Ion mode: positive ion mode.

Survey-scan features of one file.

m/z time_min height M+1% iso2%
208.944 0.05 4.4e3 - -
167.013 0.07 1.4e4 - -
256.954 0.07 2.2e3 - -
230.889 0.08 3.2e3 - -
81.521 0.08 2.9e3 - -
185.023 0.09 8.2e3 - -
129.980 0.09 3.8e3 - -
260.925 0.09 2.0e3 - -
172.957 0.10 2.8e3 - -
307.907 0.11 3.5e3 - -
241.979 0.11 2.9e3 - -
266.882 0.11 2.0e3 - -
273.955 0.11 1.3e4 - -
216.089 0.11 2.8e3 - -
177.955 0.12 5.4e3 - -
146.977 0.12 2.9e3 - -
236.999 0.13 3.4e3 - -
231.910 0.13 4.4e3 - -
249.922 0.15 2.0e3 - -
231.907 0.16 4.1e3 - -
266.882 0.17 2.2e3 - -
317.055 0.17 2.2e3 - -
249.925 0.18 2.0e3 - -
220.166 0.19 3.6e3 - -
263.932 0.19 2.1e3 - -
282.910 0.20 2.2e3 - -
185.116 0.21 6.7e3 - -
232.927 0.23 5.2e3 - -
241.979 0.23 3.3e3 - -
237.074 0.24 3.9e3 - -
249.918 0.24 2.2e3 - -
218.154 0.24 1.4e4 - -
231.910 0.25 4.7e3 - -
325.919 0.25 2.5e3 - -
232.930 0.25 5.4e3 - -
273.958 0.26 1.3e4 - -
98.961 0.26 4.6e3 - -
271.920 0.26 3.5e3 - -
100.957 0.26 2.1e3 - -
295.122 0.27 1.2e4 14 63
